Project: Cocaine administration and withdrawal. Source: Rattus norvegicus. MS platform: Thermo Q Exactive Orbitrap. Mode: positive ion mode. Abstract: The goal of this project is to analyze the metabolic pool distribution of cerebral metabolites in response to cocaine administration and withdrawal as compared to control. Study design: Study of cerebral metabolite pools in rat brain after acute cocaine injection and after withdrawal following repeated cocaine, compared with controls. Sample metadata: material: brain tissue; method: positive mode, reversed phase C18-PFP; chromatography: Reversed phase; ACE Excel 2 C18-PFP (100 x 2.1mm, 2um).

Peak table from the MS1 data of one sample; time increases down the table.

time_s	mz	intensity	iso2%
43	666.7	1.1e5	12
43	701.2	1.1e5	-
43	489.1	8.2e4	-
43	402.9	6.9e4	19
43	649.0	3.6e4	-
43	325.0	1.2e5	-
43	175.2	1.1e5	-
43	782.1	9.6e4	-
43	342.9	8.9e4	-
43	698.9	6.8e4	-
43	786.9	5.9e4	-
43	715.9	5.5e4	-
43	329.1	3.2e4	-
44	219.0	1.3e5	-
44	503.8	1.2e5	-
44	684.1	9.6e4	-
44	374.2	8.6e4	-
44	787.6	6.3e4	14
44	786.0	4.8e4	-
44	272.1	7.5e4	-
44	800.0	5.3e4	-
44	799.2	5.3e4	-
44	572.6	3.6e4	-
44	797.0	3.2e4	-
44	472.1	4.5e4	-
44	303.0	4.3e4	-
44	487.9	4.0e4	-
44	643.7	3.4e4	-
44	973.2	3.1e4	-
45	620.0	1.1e5	7
45	239.1	6.3e4	-
45	846.9	4.3e4	20
45	737.9	3.6e4	-
45	113.1	3.5e4	-
45	802.6	3.3e4	-
45	126.1	8.1e4	-
45	863.7	4.1e4	-
45	666.0	3.6e4	-
45	417.0	3.2e4	-
46	190.2	1.2e5	-
46	846.4	7.0e4	-
46	218.1	4.2e4	-
46	385.1	3.3e4	-
46	260.0	7.0e4	-
46	223.1	5.8e4	-
46	277.2	3.4e4	-
47	238.0	1.1e5	-
47	266.2	1.0e5	-
47	235.2	9.8e4	-
47	369.9	4.7e4	-
47	220.2	4.3e4	-
47	384.0	3.8e4	-
47	251.2	3.4e4	-
47	189.2	6.5e4	-
47	311.2	5.4e4	-
47	491.9	4.0e4	-
47	596.8	3.9e4	-
47	401.0	3.7e4	-
47	400.0	3.4e4	-
47	508.2	7.9e4	-
47	562.1	5.7e4	26
47	330.0	4.0e4	-
47	316.1	3.8e4	-
47	344.0	3.5e4	-
48	352.9	7.7e4	13
48	775.6	7.5e4	22
48	428.2	3.2e4	-
48	428.7	8.9e4	19
48	776.2	5.9e4	-
48	115.2	4.8e4	-
48	308.9	4.4e4	-
48	856.6	3.3e4	-
49	365.2	3.8e4	-
49	171.2	1.1e5	-
49	678.9	1.0e5	-
49	203.2	9.0e4	-
49	602.8	8.6e4	13
49	325.0	7.4e4	-
49	348.9	4.0e4	-
49	335.2	3.8e4	-
49	217.1	3.2e4	-
50	809.9	1.3e5	-
50	322.8	5.1e4	-
50	473.0	4.5e4	-
50	594.1	4.1e4	-
50	149.1	3.1e4	-
50	269.1	3.0e4	-
51	192.1	1.1e5	-
51	123.1	9.2e4	-
51	212.2	4.6e4	-
51	246.2	3.8e4	-
51	224.1	3.3e4	-
52	135.1	1.2e5	-
52	410.2	5.0e4	-
52	391.1	4.3e4	-
52	322.1	3.7e4	-
52	196.1	3.6e4	-
52	413.7	3.6e4	-
53	351.2	6.8e4	14
53	251.3	3.0e4	-
